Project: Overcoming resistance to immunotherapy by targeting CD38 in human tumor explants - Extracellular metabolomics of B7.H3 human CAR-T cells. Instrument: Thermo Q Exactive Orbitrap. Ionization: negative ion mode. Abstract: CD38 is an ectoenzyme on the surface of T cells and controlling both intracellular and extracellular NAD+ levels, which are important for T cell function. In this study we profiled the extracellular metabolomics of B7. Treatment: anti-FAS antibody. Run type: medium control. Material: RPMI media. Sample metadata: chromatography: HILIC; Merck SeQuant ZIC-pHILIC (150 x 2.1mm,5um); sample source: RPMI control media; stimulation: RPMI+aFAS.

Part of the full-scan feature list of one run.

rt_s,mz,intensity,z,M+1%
331,218.067,2.4e5,-,-
331,170.118,2.3e5,-,-
331,272.077,2.2e5,-,-
331,154.062,2.0e5,-,-
331,301.056,2.0e5,-,-
332,166.054,1.9e6,-,-
332,390.157,3.9e5,-,-
332,357.046,3.3e5,-,-
332,463.072,2.7e5,-,-
333,283.163,1.1e6,-,-
333,130.127,1.1e6,-,-
333,194.906,4.6e5,-,-
333,141.019,3.4e5,-,-
333,188.078,3.1e5,-,-
333,225.088,2.7e5,-,-
333,199.072,2.2e5,-,-
333,180.103,2.2e5,-,-
333,317.101,2.1e5,-,-
335,89.021,8.5e5,-,-
335,130.071,6.9e5,-,-
335,136.101,6.8e5,-,-
335,158.082,6.1e5,-,-
335,236.105,4.0e5,-,-
335,264.026,2.7e5,-,-
335,214.108,2.3e5,-,-
335,208.077,2.1e5,-,-
336,224.091,7.0e5,-,-
336,226.075,4.3e5,-,-
336,89.047,2.9e5,-,-
336,272.972,2.3e5,-,-
336,157.051,2.1e5,-,-
337,147.045,2.3e5,-,-
337,174.077,2.3e5,-,-
338,103.040,2.4e6,1,5
338,99.009,2.1e5,-,-
339,198.150,1.1e6,-,-
339,156.103,3.6e5,-,-
339,685.203,2.6e5,-,-
340,310.096,6.3e5,-,-
340,242.139,3.8e5,-,-
340,121.041,2.0e5,-,-
341,220.065,2.4e5,-,-
343,201.057,1.5e6,1,16
343,281.150,2.7e5,-,-
343,135.066,2.2e5,-,-
344,258.921,4.9e5,-,-
345,198.954,5.2e5,-,-
345,155.001,2.2e5,-,-
347,187.049,9.6e5,-,-
347,200.061,4.2e5,-,-
351,115.020,1.4e6,-,-
351,270.061,2.3e5,-,-
353,131.084,1.4e6,-,-
353,219.175,5.1e5,-,-
353,221.154,2.8e5,-,-
353,300.039,2.3e5,-,-
354,89.022,1.0e6,-,-
354,130.126,8.4e5,-,-
354,130.071,7.4e5,-,-
354,129.019,5.6e5,-,-
354,256.028,4.5e5,-,-
354,124.040,3.1e5,-,-
354,351.020,2.4e5,-,-
354,89.015,2.2e5,-,-
355,130.046,7.0e5,-,-
355,130.069,5.7e5,-,-
355,314.982,2.1e5,-,-
356,232.924,2.5e6,-,-
356,217.052,2.2e6,-,-
356,246.066,2.1e6,-,-
356,245.047,2.0e6,-,-
356,154.947,1.9e6,-,-
356,192.998,1.6e6,-,-
356,187.033,1.1e6,-,-
356,244.063,9.1e5,-,-
356,261.078,8.6e5,-,-
356,187.051,8.0e5,-,-
356,170.080,8.0e5,-,-
356,333.091,7.8e5,-,-
356,292.891,7.7e5,-,-
356,132.056,7.4e5,-,-
356,353.049,6.9e5,-,-
356,271.974,6.4e5,1,26
356,192.048,6.3e5,-,-
356,244.051,5.1e5,-,-
356,216.056,4.8e5,-,-
356,173.957,4.6e5,-,-
356,171.067,3.7e5,-,-
356,148.051,3.4e5,-,-
356,233.083,3.3e5,-,-
356,131.036,3.3e5,-,-
356,130.100,3.2e5,-,-
356,336.898,3.1e5,-,-
356,390.157,2.8e5,-,-
356,122.036,2.4e5,-,-
356,272.058,2.1e5,-,-
358,130.095,9.3e5,-,-
358,237.005,3.9e5,-,-
358,123.902,3.8e5,-,-
358,365.967,2.7e5,-,-
359,178.072,7.6e5,-,-
359,229.083,6.3e5,-,-
359,145.052,5.2e5,-,-
359,133.031,4.9e5,-,-
359,267.073,3.7e5,-,-
359,240.051,3.4e5,-,-
359,298.913,2.3e5,-,-
359,276.931,2.2e5,-,-
360,130.094,1.9e6,-,-
360,130.048,1.0e6,-,-
360,130.128,9.1e5,-,-
360,130.104,8.0e5,-,-
360,128.072,5.0e5,-,-
360,201.040,4.9e5,-,-
360,294.993,3.2e5,-,-
360,266.998,2.9e5,-,-
360,257.924,2.1e5,-,-
361,145.014,2.3e6,1,7
361,269.979,1.2e6,-,-
361,348.953,9.8e5,1,24
361,366.963,7.5e5,1,18
361,344.976,6.9e5,-,-
361,198.040,6.8e5,-,-
361,269.050,4.6e5,-,-
361,347.028,4.5e5,-,-
361,231.050,4.3e5,-,-
361,272.972,4.1e5,-,-
361,307.067,3.3e5,-,-
361,343.979,2.6e5,-,-
361,159.030,2.2e5,-,-
361,366.071,2.2e5,-,-
361,242.102,2.1e5,-,-
362,130.083,2.4e6,-,-
362,116.072,1.5e6,-,-
362,287.989,6.2e5,-,-
362,226.996,4.7e5,-,-
362,176.092,4.1e5,-,-
362,347.956,3.9e5,-,-
362,409.025,3.2e5,-,-
362,243.051,2.8e5,-,-
362,372.971,2.4e5,-,-
362,236.008,2.3e5,-,-
362,327.100,2.2e5,-,-
362,199.061,2.1e5,-,-
363,403.069,4.8e5,-,-
363,367.068,3.9e5,-,-
363,154.051,3.1e5,-,-
364,262.098,1.0e6,-,-
364,261.042,8.1e5,-,-
364,275.040,6.8e5,-,-
364,130.105,5.0e5,-,-
364,132.056,3.0e5,-,-
364,212.090,2.4e5,-,-
366,239.140,3.5e5,-,-
366,151.061,3.1e5,-,-
366,169.014,2.4e5,-,-
366,273.061,2.2e5,-,-
366,299.058,2.1e5,-,-
367,161.009,4.9e5,-,-
367,337.041,4.1e5,-,-
367,177.040,3.8e5,-,-
368,128.030,5.4e5,-,-
368,243.031,4.2e5,-,-
369,130.048,4.1e5,-,-
369,141.019,3.3e5,-,-
369,301.020,3.0e5,-,-
369,274.061,2.4e5,-,-
369,151.040,2.1e5,-,-
370,201.040,2.4e5,-,-
371,225.064,1.2e6,-,-
371,275.057,8.1e5,1,14
371,128.030,5.3e5,-,-
371,261.061,5.3e5,-,-
371,219.077,5.1e5,-,-
371,188.036,3.3e5,-,-
371,214.052,2.7e5,-,-
371,406.099,2.6e5,-,-
372,306.083,3.8e5,-,-
372,186.054,2.2e5,-,-
374,140.035,3.3e5,-,-
374,190.009,3.0e5,-,-
375,302.000,9.2e5,-,-
375,191.019,5.2e5,-,-
375,142.066,3.2e5,-,-
375,204.080,2.8e5,-,-
375,327.997,2.3e5,-,-
375,205.089,2.3e5,-,-
375,165.991,2.3e5,-,-
376,354.107,1.2e6,-,-
376,203.092,2.7e5,-,-
376,374.116,2.4e5,-,-
376,385.025,2.2e5,-,-
376,187.026,2.2e5,-,-
376,186.973,2.1e5,-,-
377,302.051,2.1e6,1,15
377,429.154,4.1e5,-,-
377,99.009,3.7e5,-,-
377,248.973,2.7e5,-,-
377,260.077,2.6e5,-,-
377,122.024,2.5e5,-,-
